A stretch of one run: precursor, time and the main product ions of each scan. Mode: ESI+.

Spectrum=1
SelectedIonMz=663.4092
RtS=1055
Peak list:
495.258 (40)
496.292 (15)
543.406 (8)
549.221 (3)
551.325 (68)
551.863 (4)
552.263 (21)
552.451 (4)
607.330 (100)
608.314 (27)

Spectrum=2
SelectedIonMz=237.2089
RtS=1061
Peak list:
108.008 (4)
118.047 (100)
149.985 (10)
177.032 (8)
195.031 (25)

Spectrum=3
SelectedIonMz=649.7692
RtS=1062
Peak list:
296.319 (100)
297.299 (21)
308.303 (10)
324.268 (16)
325.339 (5)
327.323 (5)
353.365 (10)
354.302 (7)
442.337 (4)
467.563 (3)
580.612 (4)
604.607 (4)
630.654 (4)
631.173 (4)
631.371 (3)
631.579 (5)
631.853 (5)
632.489 (11)

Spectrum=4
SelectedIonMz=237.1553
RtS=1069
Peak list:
118.056 (100)
149.993 (10)
177.022 (5)
195.014 (18)

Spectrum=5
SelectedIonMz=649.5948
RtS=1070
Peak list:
296.328 (100)
297.273 (13)
326.335 (25)
353.319 (18)
385.229 (9)
441.273 (25)
442.243 (19)
483.266 (7)
497.280 (7)
591.375 (13)
592.312 (9)
602.556 (6)
603.790 (6)
629.472 (5)
631.213 (6)
631.597 (9)
632.447 (6)
633.434 (5)

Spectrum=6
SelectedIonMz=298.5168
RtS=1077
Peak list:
113.097 (42)
133.031 (57)
157.053 (37)
185.902 (87)
186.069 (41)
186.958 (59)
239.044 (70)
252.093 (65)
252.816 (100)
255.214 (38)
256.272 (54)
273.801 (64)
275.743 (50)
278.803 (36)
279.224 (62)
280.217 (41)
281.035 (79)

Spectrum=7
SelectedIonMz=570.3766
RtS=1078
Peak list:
177.093 (10)
227.215 (5)
271.184 (5)
283.124 (9)
327.173 (7)
371.221 (100)
372.173 (17)
523.061 (7)
525.382 (5)
525.594 (5)
546.522 (6)
547.273 (6)
547.756 (6)
548.577 (6)
551.336 (18)
552.375 (9)
553.337 (84)
554.336 (17)

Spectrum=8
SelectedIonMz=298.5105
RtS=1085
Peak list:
176.147 (15)
186.010 (100)
186.959 (23)
192.991 (16)
195.042 (21)
211.084 (17)
221.147 (11)
252.181 (12)
252.963 (12)
254.054 (14)
263.178 (12)
273.741 (41)
274.718 (21)
275.764 (40)
276.741 (12)
279.340 (10)
280.097 (15)
281.255 (11)

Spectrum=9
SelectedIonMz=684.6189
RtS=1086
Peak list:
268.970 (5)
311.319 (4)
324.981 (6)
355.020 (22)
358.956 (8)
359.936 (5)
360.792 (6)
374.980 (4)
429.027 (100)
430.069 (32)
431.081 (13)
640.216 (4)
661.171 (4)
664.538 (4)
666.206 (4)
666.594 (22)
667.587 (6)
668.332 (22)

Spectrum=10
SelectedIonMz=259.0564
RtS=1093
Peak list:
100.135 (26)
158.990 (10)
173.971 (100)
199.924 (16)
214.748 (11)
217.010 (40)
229.106 (18)
233.810 (38)
234.872 (10)
235.801 (89)
236.874 (21)
239.057 (38)
239.804 (12)
240.104 (29)
240.787 (9)
240.984 (14)
241.849 (49)
245.866 (10)

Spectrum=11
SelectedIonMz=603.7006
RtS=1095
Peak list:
417.242 (41)
423.209 (31)
433.834 (38)
483.328 (34)
489.111 (36)
512.719 (39)
522.173 (58)
523.256 (53)
546.479 (50)
557.260 (36)
557.828 (34)
558.625 (33)
559.066 (67)
561.211 (52)
568.585 (37)
584.176 (62)
584.557 (39)
585.131 (100)

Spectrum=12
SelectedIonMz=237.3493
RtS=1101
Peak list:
107.976 (5)
118.031 (100)
150.012 (4)
159.075 (4)
177.036 (11)
194.994 (20)
217.104 (4)

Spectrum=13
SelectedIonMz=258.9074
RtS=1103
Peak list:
155.115 (8)
158.141 (12)
173.967 (98)
197.022 (13)
212.915 (29)
213.050 (11)
230.184 (11)
230.848 (15)
233.841 (23)
235.793 (100)
237.996 (9)
239.105 (15)
240.154 (36)
241.127 (9)
241.801 (32)
248.052 (10)
249.254 (10)
254.884 (11)

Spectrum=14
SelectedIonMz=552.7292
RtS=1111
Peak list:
361.885 (100)
362.875 (11)
473.009 (9)
474.898 (7)
489.694 (7)
490.496 (9)
491.009 (10)
491.962 (12)
492.891 (16)
493.409 (16)
493.877 (11)
496.662 (10)
522.731 (14)
523.100 (16)
523.390 (11)
523.737 (9)
533.449 (8)
535.304 (11)

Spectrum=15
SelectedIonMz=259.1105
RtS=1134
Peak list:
110.990 (14)
173.977 (89)
187.147 (12)
195.202 (18)
213.044 (25)
216.974 (42)
217.895 (25)
233.838 (14)
234.923 (26)
235.793 (100)
236.812 (40)
239.054 (22)
239.897 (15)
241.840 (49)
243.893 (11)
246.772 (16)
255.829 (11)
257.245 (20)

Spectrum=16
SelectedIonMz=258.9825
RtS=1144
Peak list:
161.022 (26)
179.053 (33)
187.148 (18)
201.036 (11)
214.898 (11)
231.053 (16)
233.782 (8)
234.964 (14)
235.821 (100)
237.053 (57)
237.772 (25)
238.180 (47)
238.936 (18)
239.772 (34)
240.240 (48)
241.091 (46)
241.886 (55)
248.772 (19)

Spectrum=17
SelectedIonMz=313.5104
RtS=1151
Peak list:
108.133 (19)
110.106 (16)
117.053 (29)
121.053 (16)
165.147 (69)
177.146 (20)
191.775 (21)
225.053 (29)
237.209 (17)
238.992 (23)
251.210 (22)
257.250 (100)
267.187 (60)
268.080 (30)
282.239 (20)
286.209 (36)
295.028 (17)
305.772 (29)

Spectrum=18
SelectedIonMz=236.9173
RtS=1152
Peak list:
101.995 (3)
118.032 (100)
121.114 (7)
137.022 (4)
176.147 (4)
177.094 (16)
178.022 (5)
189.220 (7)
190.178 (4)
191.121 (3)
195.018 (25)
201.147 (3)
217.908 (5)
218.865 (6)

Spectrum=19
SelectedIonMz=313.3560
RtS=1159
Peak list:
135.022 (30)
143.090 (36)
144.991 (32)
147.960 (34)
190.022 (100)
205.054 (59)
213.178 (46)
236.908 (64)
237.172 (75)
238.115 (34)
241.086 (49)
251.116 (39)
257.071 (81)
267.258 (47)
269.147 (60)
295.178 (40)
295.930 (36)
296.213 (40)

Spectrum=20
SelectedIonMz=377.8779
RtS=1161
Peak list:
117.052 (18)
145.059 (24)
157.133 (71)
158.116 (21)
159.102 (100)
171.172 (59)
183.081 (19)
185.041 (21)
211.092 (21)
218.053 (17)
225.084 (19)
251.200 (99)
253.228 (41)
267.243 (25)
279.186 (30)
309.250 (43)
355.710 (21)
365.740 (28)

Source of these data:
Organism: Fungi
MS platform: amaZon X
Preparation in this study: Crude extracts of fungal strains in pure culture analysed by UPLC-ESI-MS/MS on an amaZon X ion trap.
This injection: setting: root endosphere isolate; material: crude extract of pure fungal culture; method: UPLC-ESI-MS/MS, amaZon X
Project: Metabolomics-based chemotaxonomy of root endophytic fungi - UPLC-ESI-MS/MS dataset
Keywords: Endophytes, Fungi
